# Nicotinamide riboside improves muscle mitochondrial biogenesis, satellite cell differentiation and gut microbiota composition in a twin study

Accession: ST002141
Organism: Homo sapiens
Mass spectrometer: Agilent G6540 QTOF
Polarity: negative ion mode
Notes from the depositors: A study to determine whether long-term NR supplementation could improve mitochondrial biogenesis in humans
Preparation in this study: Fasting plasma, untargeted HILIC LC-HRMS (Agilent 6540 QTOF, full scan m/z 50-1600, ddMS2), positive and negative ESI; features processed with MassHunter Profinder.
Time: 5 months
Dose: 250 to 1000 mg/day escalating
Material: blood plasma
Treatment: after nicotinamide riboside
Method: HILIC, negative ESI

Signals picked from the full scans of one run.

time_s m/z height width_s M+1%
27 242.989 1.8e3 7 -
27 855.003 1.7e3 4 -
27 741.005 1.7e3 38 -
27 733.006 1.7e3 17 -
27 815.003 1.7e3 28 -
27 474.992 1.7e3 34 -
28 307.098 3.0e5 2 21
28 368.990 3.0e3 11 -
28 553.000 2.7e3 6 -
28 318.988 2.6e3 17 -
28 336.992 2.4e3 10 -
28 629.004 2.2e3 19 -
28 455.001 2.1e3 9 -
28 444.992 1.9e3 10 -
28 705.002 1.8e3 34 -
28 607.004 1.8e3 3 -
28 749.005 1.7e3 15 -
28 677.001 1.7e3 40 -
29 727.002 1.7e3 51 -
29 649.001 1.7e3 29 -
29 765.003 1.7e3 7 -
29 293.176 4.3e3 3 -
29 342.989 2.2e3 47 -
30 309.113 9.0e4 2 20
30 323.093 1.0e4 2 -
32 187.007 1.1e5 2 8
32 419.058 7.5e3 2 -
33 172.991 3.8e4 2 -
33 480.991 1.6e3 6 -
34 661.003 1.7e3 27 -
35 367.159 4.3e4 2 25
35 229.861 3.5e3 2 -
35 978.986 2.1e3 4 -
35 369.173 1.4e4 2 17
36 178.880 8.0e3 6 -
36 397.206 5.5e3 2 -
36 180.878 4.1e3 6 -
38 212.003 3.8e4 2 -
39 179.058 1.3e4 2 -
40 850.560 1.9e4 2 47
40 852.574 1.2e4 3 46
40 854.589 1.1e4 2 46
40 344.988 2.3e3 13 -
40 426.990 2.1e3 14 -
40 314.992 2.0e3 19 -
40 444.989 1.9e3 6 -
40 312.992 1.7e3 19 -
40 826.559 2.6e4 3 45
40 824.543 5.5e3 2 56
40 326.990 3.6e3 9 -
40 376.990 3.5e3 22 -
40 341.000 3.0e3 9 -
40 268.990 2.3e3 7 -
40 631.000 2.0e3 37 -
41 828.573 2.0e4 2 45
41 830.589 1.7e4 2 45
41 373.001 2.1e3 7 -
41 292.987 2.1e3 39 -
41 657.004 1.7e3 11 -
41 286.988 1.7e3 12 -
41 802.559 7.2e4 2 43
41 800.543 4.3e3 2 48
41 259.000 2.9e3 7 -
41 394.990 2.3e3 22 -
41 386.990 2.1e3 8 -
41 291.001 2.1e3 4 -
41 392.989 2.0e3 15 -
41 573.000 1.6e3 8 -
42 776.544 3.3e3 2 -
42 774.532 2.2e3 2 -
42 637.002 2.0e3 27 -
43 750.541 2.0e3 2 -
43 615.004 1.7e3 6 -
43 178.880 2.1e3 9 -
44 764.521 1.7e3 2 -
44 762.507 3.4e3 2 -
44 870.548 1.7e3 9 67
45 738.508 1.7e3 2 -
46 103.040 2.1e3 4 -
47 117.056 6.4e3 3 -
47 336.990 1.7e3 15 -
54 344.987 1.7e3 8 -
55 384.991 1.7e3 4 -
55 129.056 2.9e4 4 7
56 350.990 1.8e3 6 -
57 244.987 1.9e3 4 -
58 61.988 2.4e3 3 -
58 764.555 8.8e3 3 34
58 762.539 5.0e3 3 56
60 747.564 3.5e3 6 47
60 745.549 2.9e3 5 44
61 314.991 1.8e3 49 -
62 719.533 4.3e3 4 49
62 318.988 2.4e3 40 -
62 302.990 1.9e3 15 -
62 426.990 1.9e3 26 -
62 665.001 1.8e3 47 -
62 557.002 1.8e3 5 -
62 292.988 1.7e3 17 -
62 597.000 1.7e3 18 39
